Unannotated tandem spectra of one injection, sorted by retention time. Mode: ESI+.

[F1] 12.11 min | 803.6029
strong (>30%): 405.2980 421.2929
medium (5-30%): 406.3009 422.2965
weak (<5%): 361.2737 407.3052 423.3003

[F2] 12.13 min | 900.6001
strong (>30%): 309.2602 355.2634 357.2788 492.3120 508.3070 509.3139 864.5764 865.5803
medium (5-30%): 337.2506 356.2679

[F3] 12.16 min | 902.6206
strong (>30%): 492.3117 493.3132
medium (5-30%): 339.2671 357.2795
weak (<5%): 236.0921 321.2593 358.2834 405.3006 494.3162 508.3103

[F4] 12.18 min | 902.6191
strong (>30%): 492.3124 493.3132
medium (5-30%): 339.2673 357.2811 358.2860
weak (<5%): 201.1631 321.2582 340.2740 494.3195 503.3716

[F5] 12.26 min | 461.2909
strong (>30%): 165.0916 461.2892
medium (5-30%): 93.0683 109.0973 163.1152 164.0862 166.0949 179.1004 205.1258 401.2647

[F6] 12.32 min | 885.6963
strong (>30%): 454.3412
medium (5-30%): 453.3329 454.2603 455.3449
weak (<5%): 305.2753 456.3410

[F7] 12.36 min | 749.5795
strong (>30%): 357.2800
medium (5-30%): 135.1194 215.1802 243.2101 307.2286 335.2637 339.2715 358.2838
weak (<5%): 229.1947 329.1594

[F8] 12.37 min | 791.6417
strong (>30%): 407.3140 408.3143 789.5671
medium (5-30%): 184.0745 299.2705 788.5521
weak (<5%): 337.2770 366.1427 409.3376 622.0304

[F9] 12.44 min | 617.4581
strong (>30%): 477.9857 540.0082 558.0187 617.4588
medium (5-30%): 393.9680 413.9736 415.9720 455.9896 475.9917 615.4529

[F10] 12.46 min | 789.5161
strong (>30%): 184.0724 219.1763 335.2575 407.3116
medium (5-30%): 220.1772 275.2003 336.2600 349.2374 609.4476 610.4530

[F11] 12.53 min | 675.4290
strong (>30%): 675.4266
medium (5-30%): 204.0586 253.1202 295.1111 307.2507 337.1692 338.1985 393.1717 615.4041 616.4016

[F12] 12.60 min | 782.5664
strong (>30%): 184.0737 464.2868 524.5029
medium (5-30%): 201.1662 208.0640 302.1393 312.2862 339.2699 465.2850 525.5098

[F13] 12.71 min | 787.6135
strong (>30%): 405.2986
medium (5-30%): 184.0751 406.3013
weak (<5%): 313.2760 407.3043 524.5074

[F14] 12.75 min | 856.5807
strong (>30%): 337.2742 422.3285
medium (5-30%): 262.2531 280.2621 338.2784 360.2402 404.3137 678.4822 696.4984 697.4985

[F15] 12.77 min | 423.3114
strong (>30%): 423.3063
medium (5-30%): 81.0517 121.1002 126.0941 136.0397 176.1463 248.1553 319.0308 363.2872 421.3088

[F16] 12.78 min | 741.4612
strong (>30%): 741.4527
medium (5-30%): 306.2820 337.2742 341.1655 491.2594 492.2616 629.4481
weak (<5%): 338.1639 423.3062 571.4692

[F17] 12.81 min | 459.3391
strong (>30%): 224.0938 459.3372
medium (5-30%): 144.0804 223.0882 225.0984 237.1024 431.3433
weak (<5%): 222.0853 226.1015 238.1095

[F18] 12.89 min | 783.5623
strong (>30%): 184.0724 464.2835 465.2873
medium (5-30%): 208.0657 227.1774 339.2629 466.2818 524.5078
weak (<5%): 126.0181 229.1578

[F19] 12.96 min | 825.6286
strong (>30%): 397.3102
medium (5-30%): 357.2808 358.2806 398.3165
weak (<5%): 227.1785 241.1939 255.2160 379.2985 399.3114 753.5673

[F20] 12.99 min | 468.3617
strong (>30%): 186.0676 468.3580
medium (5-30%): 135.0801 187.0694 295.1492 305.2755 306.2823 367.1594
weak (<5%): 164.0649 188.0712

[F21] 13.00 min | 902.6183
strong (>30%): 492.3102 493.3138
medium (5-30%): 339.2683 357.2783 494.3181
weak (<5%): 321.2578 340.2715 510.3224 848.5813 884.6012

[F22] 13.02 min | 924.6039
strong (>30%): 532.3020 533.3053 922.0049
medium (5-30%): 386.2142 468.3589 469.3596 532.2341 534.3015 922.5955 923.0190

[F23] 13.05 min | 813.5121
strong (>30%): 184.0734 813.5118
medium (5-30%): 181.1064 185.0778 262.2575 339.2932 409.3384 519.2862 520.2997 535.2843

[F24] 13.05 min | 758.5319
strong (>30%): 184.0734 362.3049 363.3063
medium (5-30%): 142.0852 185.0744 299.2586 320.2886 362.2617 755.5293 758.5281

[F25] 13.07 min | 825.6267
strong (>30%): 397.3095
medium (5-30%): 357.2788 398.3105 399.3168 423.3071 424.3113
weak (<5%): 287.2003 415.3228 437.1919 753.5715

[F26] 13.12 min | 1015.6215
strong (>30%): 629.2744 630.2783
medium (5-30%): 607.2944 631.2830
weak (<5%): 608.2946 615.4664 616.4532

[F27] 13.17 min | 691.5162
strong (>30%): 409.2540 691.5089
medium (5-30%): 353.2300 410.2603 689.4807
weak (<5%): 355.2645 359.2506 388.2594 395.2587 688.4843

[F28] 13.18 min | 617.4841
strong (>30%): 335.2187 337.2314 393.9642 475.9922 477.9873 540.0046 558.0118 615.4553
medium (5-30%): 199.0221 455.9850

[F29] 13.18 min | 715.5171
strong (>30%): 435.2722 436.2764 715.5180
medium (5-30%): 333.2361 334.2417 357.2394 401.2701 418.2682 713.4921 713.5212

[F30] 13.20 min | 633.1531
strong (>30%): 633.1492
medium (5-30%): 225.0452 285.0088 299.0647 356.0729 357.0695 358.0669
weak (<5%): 223.0640 227.0402 287.0039

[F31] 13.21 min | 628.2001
strong (>30%): 223.0629 225.0424 285.0091 299.0608 355.0686 356.0694 359.0268
medium (5-30%): 286.0111 300.0655 357.0692

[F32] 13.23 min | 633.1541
strong (>30%): 633.1494
medium (5-30%): 223.0639 287.0066 356.0693 357.0680
weak (<5%): 225.0477 299.0617 301.0601 355.0688 358.0686

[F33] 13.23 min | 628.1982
strong (>30%): 223.0641 225.0435 285.0095 299.0609 355.0695 356.0718
medium (5-30%): 286.0091 300.0625 357.0674 359.0284

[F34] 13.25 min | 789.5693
strong (>30%): 789.5620
medium (5-30%): 184.0744 397.2704 415.2829
weak (<5%): 185.0775 357.2795 358.2812 362.2985 398.2771 416.2827

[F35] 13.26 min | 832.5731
strong (>30%): 313.2734
medium (5-30%): 262.2533 280.2613 314.2770 360.2291 422.3276 423.3322 654.4917 672.4969 673.4961

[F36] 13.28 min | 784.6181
strong (>30%): 184.0732 357.2778
medium (5-30%): 339.2656 358.2800
weak (<5%): 195.1423 215.1795 229.1594 355.2574 415.2785 714.5505

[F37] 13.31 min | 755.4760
strong (>30%): 184.0747 755.4655
medium (5-30%): 96.0900 157.0999 175.1501 191.0977 203.1489 277.1763 362.3121 753.5588

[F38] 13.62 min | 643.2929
strong (>30%): 643.2921
medium (5-30%): 164.0291 223.0918 266.2878 517.3978 549.3524 640.5630 641.3744 641.4723 641.5668

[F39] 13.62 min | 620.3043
strong (>30%): 540.0054 561.2847 562.2883
medium (5-30%): 393.9716 455.9871 461.2324 475.9943 477.9895 558.0170 593.2753

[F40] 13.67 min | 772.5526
strong (>30%): 362.3047
medium (5-30%): 142.0850 313.2724 363.3088
weak (<5%): 184.0725 314.2763 364.3164 380.3133 460.2920 772.5500

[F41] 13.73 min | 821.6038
strong (>30%): 821.5966
medium (5-30%): 184.0712 283.0190 286.9443 431.2190 560.4966 658.4761 683.5170
weak (<5%): 99.0319 235.1363

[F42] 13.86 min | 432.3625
strong (>30%): 191.1071
medium (5-30%): 135.0800 151.0757 152.0821 164.0834 176.0837 177.0938 189.0898 192.1095
weak (<5%): 217.1226

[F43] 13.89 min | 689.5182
strong (>30%): 689.5161
medium (5-30%): 575.5041
weak (<5%): 131.0852 203.1073 296.1480 313.2718 435.2718 552.5381 576.5055 583.4104

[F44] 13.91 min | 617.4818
strong (>30%): 335.2225 540.0066 561.2896 617.4795
medium (5-30%): 393.9702 455.9914 475.9926 477.9865 558.0049 615.4677

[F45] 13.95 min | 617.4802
strong (>30%): 617.4742
medium (5-30%): 335.2206 339.2495 393.9693 455.9928 475.9995 477.9900 540.0038 558.0157 615.4675

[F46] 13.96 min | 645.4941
strong (>30%): 645.4926
medium (5-30%): 643.4672
weak (<5%): 105.0495 116.0632 149.1298 223.1124 261.1181 271.2326 587.4787 643.4440

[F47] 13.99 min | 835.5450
strong (>30%): 313.2695 575.5030 576.5054
medium (5-30%): 184.0726 238.2535 239.2338 264.2656 339.2896 340.2935 398.3357

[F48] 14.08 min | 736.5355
strong (>30%): 736.5308
medium (5-30%): 184.0756 282.2801 554.5154
weak (<5%): 237.1099 265.2541 300.2922 464.2787 627.4633 733.5517

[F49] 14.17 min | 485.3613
strong (>30%): 485.3618
medium (5-30%): 138.0604 191.1110 228.2315 283.2687 284.2587 289.1382 289.1824 316.9572 483.3827

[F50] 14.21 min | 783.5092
strong (>30%): 184.0723 783.5067
medium (5-30%): 505.2737 519.2979
weak (<5%): 173.1413 175.1353 317.2112 331.2594 409.2079 506.2862

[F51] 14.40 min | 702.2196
strong (>30%): 184.0728 223.0631 285.0107 299.0616 355.0700 356.0693 359.0297
medium (5-30%): 225.0421 360.0273 429.0907

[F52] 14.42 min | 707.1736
strong (>30%): 707.1678
medium (5-30%): 223.0629 355.0712 356.0721 357.0684 359.0280 361.0275
weak (<5%): 285.0114 299.0601 301.0610

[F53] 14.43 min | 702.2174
strong (>30%): 223.0640 285.0101 299.0614 355.0702 356.0719 359.0276
medium (5-30%): 225.0438 300.0627 357.0659 429.0863

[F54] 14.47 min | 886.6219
strong (>30%): 494.3263 884.6056
medium (5-30%): 323.2749 341.2859 357.2772 495.3318 496.3300 886.6118
weak (<5%): 358.2817 850.6001

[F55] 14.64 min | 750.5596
strong (>30%): 301.2502 709.3842 710.3807 711.3698
medium (5-30%): 173.1369 307.2964 337.2669 339.2632 588.4886 627.4458

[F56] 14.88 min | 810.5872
strong (>30%): 184.0739 339.2675 492.3109 493.3150
medium (5-30%): 215.1825 236.0957 321.2582 330.1652 340.2704 494.3132

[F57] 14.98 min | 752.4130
strong (>30%): 709.3802 710.3862 711.3828
medium (5-30%): 712.3829
weak (<5%): 184.0746 387.2821 693.3618 713.3881 714.3773 752.4108

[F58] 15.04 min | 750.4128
strong (>30%): 709.3797 710.3819 711.3754
medium (5-30%): 712.3812 747.4980
weak (<5%): 357.2782 637.4752 693.3594 748.4892 748.5322

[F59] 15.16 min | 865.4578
strong (>30%): 697.5405 698.5437
medium (5-30%): 401.2704 699.5423 863.6025
weak (<5%): 305.2203 323.2642 699.4391 700.5466 862.5810

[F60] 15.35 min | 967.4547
strong (>30%): 799.5381 800.5359
medium (5-30%): 337.2807 519.2945 521.3105 799.4113 801.5471 802.4938
weak (<5%): 117.0894 802.5353

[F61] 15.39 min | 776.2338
strong (>30%): 299.0599 355.0707 359.0271
medium (5-30%): 223.0622 225.0461 285.0073 356.0741 360.0268 371.1023 429.0869

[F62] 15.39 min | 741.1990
strong (>30%): 167.0548 225.0441 299.0620 300.0606 359.0284 415.0363
medium (5-30%): 239.0993 281.0499 344.9819 360.0295

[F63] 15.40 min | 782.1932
strong (>30%): 184.0734 782.1878
medium (5-30%): 185.0771 356.0758 357.0679
weak (<5%): 225.0506 299.0616 301.0617 358.0641 359.0214

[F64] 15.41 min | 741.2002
strong (>30%): 167.0556 299.0621 359.0291
medium (5-30%): 149.0450 225.0434 239.0949 281.0516 300.0617 360.0272 415.0365

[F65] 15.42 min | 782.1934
strong (>30%): 184.0737 782.1879
medium (5-30%): 299.0605 301.0592 355.0676 356.0702 357.0665 358.0704 359.0268 361.0284

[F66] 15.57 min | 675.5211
strong (>30%): 375.2521 675.5190
medium (5-30%): 81.0709 125.0202 191.1012 293.2557 324.2634 376.2576 377.2575 505.3250

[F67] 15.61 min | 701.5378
strong (>30%): 401.2662 701.5325
medium (5-30%): 323.2572 402.2715 403.2728 417.2525 418.2668 540.5358 641.5071 699.5243

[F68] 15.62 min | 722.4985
strong (>30%): 495.2668 496.2697 551.3324 552.3326 607.3917 663.4569
medium (5-30%): 439.2021 608.3959 664.4585 685.4396

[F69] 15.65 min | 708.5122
strong (>30%): 495.2644 496.2728 551.3291 552.3341 607.3937 663.4568
medium (5-30%): 134.9807 439.2009 608.3975 664.4567

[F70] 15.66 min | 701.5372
strong (>30%): 401.2664 701.5332
medium (5-30%): 323.2559 402.2695
weak (<5%): 403.2744 599.5031

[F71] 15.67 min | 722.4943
strong (>30%): 495.2648 496.2693 551.3267 552.3314 607.3890 663.4520
medium (5-30%): 439.2042 608.3913 664.4573 685.4371

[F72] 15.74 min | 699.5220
strong (>30%): 321.2411 401.2668 402.2682 699.5170
medium (5-30%): 322.2448
weak (<5%): 323.2542 403.2660 597.4897 639.5013 697.5143

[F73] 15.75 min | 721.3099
strong (>30%): 495.2652 551.3279 552.3327 607.3924 663.4559
medium (5-30%): 439.2014 496.2686 553.3841 554.3812 608.3876

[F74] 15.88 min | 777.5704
strong (>30%): 401.2658 775.5359 777.5668
medium (5-30%): 125.0169 331.2683 401.1994 402.2659 495.2870 496.2891 521.3033

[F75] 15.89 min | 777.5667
strong (>30%): 401.2660 775.5281 777.5616
medium (5-30%): 402.2675 495.3007 521.3079 775.6432
weak (<5%): 175.1424 193.1122 299.2287

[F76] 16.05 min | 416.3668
strong (>30%): 151.0757
medium (5-30%): 150.0680 152.0811 177.0902 191.1074 416.3641
weak (<5%): 122.0726 164.0807 192.1125 205.1238

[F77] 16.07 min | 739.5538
strong (>30%): 461.2858 739.5466
medium (5-30%): 462.2907
weak (<5%): 306.2816 317.2381 361.2724 461.2162 629.4719 637.5143 681.5552

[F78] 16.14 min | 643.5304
strong (>30%): 641.5127 643.5266
medium (5-30%): 321.2437 323.2608 343.2617
weak (<5%): 123.0827 269.2164 289.1756 365.2627 584.1557

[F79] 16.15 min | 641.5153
strong (>30%): 321.2389 641.5122
medium (5-30%): 121.1052 133.1081 205.1613 255.0913 321.2868 322.2422 365.2726 639.5107

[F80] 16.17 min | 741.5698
strong (>30%): 741.5632
medium (5-30%): 95.0882 107.0884 119.0879 419.2364 639.5465 739.5359
weak (<5%): 173.0835 309.3009 681.5355

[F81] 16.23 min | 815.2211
strong (>30%): 167.0555 239.0975 285.0090 299.0595 355.0706
medium (5-30%): 225.0396 281.0508 300.0603 356.0723 359.0306

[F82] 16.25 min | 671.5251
strong (>30%): 671.5249
medium (5-30%): 95.0483 277.2536 278.2567 295.2589 296.2667 321.2409 377.2672 669.5090
weak (<5%): 611.4939

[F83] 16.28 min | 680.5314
strong (>30%): 303.2684 377.2686 378.2713 401.2684 677.5310 680.5287
medium (5-30%): 321.2793 402.2744 403.2786 678.5426

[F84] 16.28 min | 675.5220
strong (>30%): 321.2415 377.2667 675.5192
medium (5-30%): 378.2693 401.2601 403.2874 575.5010 672.5192 673.5193
weak (<5%): 245.2218

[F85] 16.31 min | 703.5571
strong (>30%): 403.2842 404.2888
medium (5-30%): 109.1028 121.1008 250.2272 301.2527 306.2452 323.2587 643.4852 701.5215

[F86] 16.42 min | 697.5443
strong (>30%): 697.5359
medium (5-30%): 121.1015 132.0920 147.1186 335.2681 336.2548 363.3052 418.2631 695.5297
weak (<5%): 335.2412

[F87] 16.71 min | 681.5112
strong (>30%): 401.2668 681.5068
medium (5-30%): 113.0596 402.2729
weak (<5%): 125.0213 341.2449 403.2753 580.4677 621.4860

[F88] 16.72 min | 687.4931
strong (>30%): 301.2539 373.1804
medium (5-30%): 113.0597 187.0256 302.2546 333.1702 334.1786 335.1740 375.1872 435.1986

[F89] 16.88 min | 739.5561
strong (>30%): 99.0693 177.0870 177.1269 223.1067 231.0309 303.2831 361.1189 377.2651 737.5310
medium (5-30%): 451.1552

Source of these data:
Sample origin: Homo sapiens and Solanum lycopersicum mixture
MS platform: maXis
Extract: 70/30 methanol/water, SPE Oasis HLB
Material: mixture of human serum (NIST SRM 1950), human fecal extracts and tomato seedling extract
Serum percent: 0
Dataset: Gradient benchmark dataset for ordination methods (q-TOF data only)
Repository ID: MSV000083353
